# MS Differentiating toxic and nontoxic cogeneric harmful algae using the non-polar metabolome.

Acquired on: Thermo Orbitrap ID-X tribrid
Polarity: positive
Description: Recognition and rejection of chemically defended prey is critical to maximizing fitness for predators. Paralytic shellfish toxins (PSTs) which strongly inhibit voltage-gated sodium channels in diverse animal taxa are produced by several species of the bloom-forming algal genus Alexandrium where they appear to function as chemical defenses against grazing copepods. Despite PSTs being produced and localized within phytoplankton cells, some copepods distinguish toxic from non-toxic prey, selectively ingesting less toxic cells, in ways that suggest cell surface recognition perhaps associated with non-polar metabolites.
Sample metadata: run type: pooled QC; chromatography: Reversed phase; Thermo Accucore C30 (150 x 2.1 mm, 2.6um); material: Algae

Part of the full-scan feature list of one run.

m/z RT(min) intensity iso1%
712.645 7.44 2.3e6 47
1787.412 7.44 2.0e6 123
1837.428 7.44 1.8e6 129
776.677 7.44 1.5e6 44
1505.015 7.44 1.2e6 -
782.724 7.44 1.1e6 27
1216.386 7.44 8.8e5 68
897.773 7.44 7.3e5 -
1469.065 7.44 5.4e5 -
1307.017 7.44 5.4e5 57
969.773 7.45 3.6e6 -
968.771 7.45 3.4e6 -
987.821 7.45 3.3e6 -
852.708 7.45 2.7e6 64
1377.383 7.45 2.5e6 99
1863.444 7.45 2.2e6 123
1001.836 7.45 2.2e6 51
1036.833 7.45 1.6e6 -
996.801 7.45 1.6e6 68
1379.405 7.45 8.7e5 95
1818.382 7.45 8.1e5 172
1761.397 7.45 7.4e5 148
1420.451 7.45 6.0e5 117
826.692 7.46 3.8e6 54
972.802 7.46 3.6e6 70
929.743 7.46 2.5e6 29
1811.413 7.46 1.1e6 163
1391.399 7.46 5.5e5 114
902.724 7.47 3.9e6 71
892.796 7.47 1.6e6 71
173.448 7.47 1.1e6 -
956.791 7.47 9.3e5 -
866.781 7.48 1.5e6 47
1796.465 7.48 9.1e5 125
961.668 7.48 6.6e5 57
1461.184 7.48 5.5e5 -
1018.786 7.49 3.0e6 54
1544.093 7.49 2.7e6 91
1450.177 7.49 8.4e5 -
982.786 7.49 7.6e5 -
788.655 7.49 7.1e5 42
810.698 7.49 5.6e5 -
884.771 7.49 4.6e6 73
1068.802 7.49 4.4e6 69
738.661 7.49 3.9e6 57
898.786 7.49 3.3e6 55
1062.849 7.49 2.6e6 73
764.677 7.49 2.3e6 55
819.648 7.49 2.0e6 -
786.734 7.49 1.7e6 53
1076.864 7.49 1.7e6 62
873.838 7.49 1.5e6 75
842.724 7.49 1.3e6 46
940.796 7.49 1.3e6 -
893.663 7.49 1.2e6 -
1431.000 7.49 9.4e5 111
950.802 7.49 9.3e5 80
887.854 7.49 8.2e5 69
834.755 7.49 7.8e5 31
815.547 7.49 7.6e5 -
808.739 7.49 7.2e5 48
1572.996 7.49 7.1e5 -
870.755 7.49 6.5e5 45
1410.943 7.49 6.3e5 -
822.755 7.49 6.0e5 -
997.726 7.50 1.6e6 75
1106.838 7.50 6.6e5 91
1020.880 7.50 6.0e5 83
734.588 7.51 9.4e5 -
923.854 7.52 3.6e6 72
937.870 7.52 2.8e6 57
895.748 7.52 1.6e6 -
1591.175 7.52 7.4e5 108
836.749 7.53 4.5e6 65
962.817 7.53 4.3e6 66
976.833 7.53 2.5e6 80
897.695 7.53 2.2e6 56
920.770 7.53 1.2e6 84
1791.443 7.54 1.6e6 115
1765.428 7.54 1.3e6 134
1770.383 7.54 5.7e5 158
1796.398 7.54 5.6e5 165
945.764 7.55 4.4e6 -
878.723 7.55 3.8e6 57
947.710 7.55 3.4e6 50
1444.062 7.55 2.1e6 98
970.786 7.55 1.9e6 -
1815.444 7.55 1.3e6 101
1841.459 7.55 9.9e5 138
1026.849 7.56 4.2e6 64
890.781 7.56 3.6e6 63
864.765 7.56 3.4e6 68
928.739 7.56 3.2e6 -
1451.402 7.56 2.8e6 106
1470.077 7.56 1.9e6 93
974.817 7.56 1.6e6 -
934.844 7.56 1.5e6 41
960.859 7.56 1.4e6 67
1044.801 7.56 1.0e6 97
1640.382 7.56 9.0e5 -
972.802 7.56 8.6e5 -
1495.470 7.56 7.9e5 125
948.859 7.56 7.3e5 54
974.875 7.56 7.2e5 91
1290.405 7.56 5.8e5 107
795.647 7.57 4.4e6 56
1689.397 7.57 1.7e6 129
980.770 7.57 1.6e6 75
1476.203 7.57 6.5e5 -
818.724 7.58 2.9e6 50
904.739 7.58 2.1e6 76
1739.412 7.58 1.5e6 118
1716.416 7.58 1.4e6 -
1745.371 7.58 1.2e6 55
1563.350 7.58 9.9e5 94
848.734 7.58 9.6e5 69
1568.305 7.58 8.6e5 -
846.754 7.58 8.6e5 80
1871.484 7.58 8.4e5 115
1713.397 7.58 6.9e5 120
1644.332 7.58 5.5e5 112
1501.216 7.58 5.4e5 89
1663.381 7.59 3.7e6 105
1613.365 7.59 3.6e6 104
899.789 7.59 2.7e6 -
954.754 7.59 2.0e6 69
896.770 7.59 1.4e6 65
1668.336 7.59 1.3e6 126
1618.321 7.59 1.2e6 115
1694.353 7.59 9.7e5 109
1587.351 7.59 7.9e5 138
495.441 7.59 7.5e5 -
1744.368 7.59 6.5e5 -
1465.418 7.59 6.4e5 98
839.753 7.59 5.4e5 -
802.692 7.60 1.6e6 46
1637.366 7.60 1.5e6 156
898.749 7.60 1.1e6 71
1407.137 7.60 8.3e5 91
861.637 7.60 7.7e5 52
882.755 7.60 5.5e5 -
868.739 7.60 3.8e6 72
898.786 7.60 2.9e6 -
828.708 7.60 1.5e6 58
819.648 7.60 1.5e6 82
726.661 7.60 1.3e6 49
820.730 7.60 7.1e5 -
812.734 7.60 5.5e5 64
1433.153 7.61 2.2e6 99
752.676 7.61 1.3e6 53
866.780 7.61 8.9e5 54
832.697 7.61 8.6e5 75
1715.412 7.62 1.4e6 -
1459.169 7.62 1.2e6 99
1720.368 7.62 6.9e5 103
900.744 7.63 1.3e6 63
870.755 7.63 1.3e6 -
1772.398 7.63 6.3e5 108
1796.399 7.63 5.3e5 74
920.771 7.64 2.8e6 65
736.718 7.64 1.8e6 52
823.823 7.64 1.8e6 48
1489.216 7.64 1.3e6 102
949.805 7.64 5.4e5 -
478.389 7.65 4.3e6 -
492.405 7.65 2.1e6 28
1817.459 7.65 1.9e6 149
1843.475 7.65 1.7e6 129
996.801 7.65 1.6e6 96
1515.231 7.65 1.2e6 105
1867.475 7.65 1.0e6 126
837.839 7.65 9.0e5 73
1791.444 7.65 7.7e5 174
1899.449 7.65 6.0e5 69
897.694 7.66 4.2e6 76
1767.443 7.66 1.7e6 121
1893.491 7.66 1.5e6 127
879.727 7.66 8.8e5 -
1849.434 7.66 6.6e5 42
1919.505 7.66 6.4e5 -
1822.415 7.66 6.0e5 111
1458.077 7.67 1.2e6 87
1455.032 7.67 1.2e6 85
910.808 7.67 5.3e5 80
1070.817 7.68 4.7e6 75
1121.836 7.68 4.2e6 23
1120.833 7.68 3.3e6 -
1496.093 7.68 1.1e6 123
1742.430 7.68 1.1e6 -
1484.093 7.68 1.0e6 89
930.755 7.68 7.4e5 85
772.649 7.68 7.2e5 46
1774.409 7.68 6.6e5 -
1365.425 7.68 6.3e5 79
848.770 7.68 6.0e5 -
778.692 7.69 1.5e6 42
871.758 7.69 1.3e6 29
1525.421 7.69 1.3e6 145
1569.489 7.69 1.0e6 100
821.663 7.70 4.3e6 54
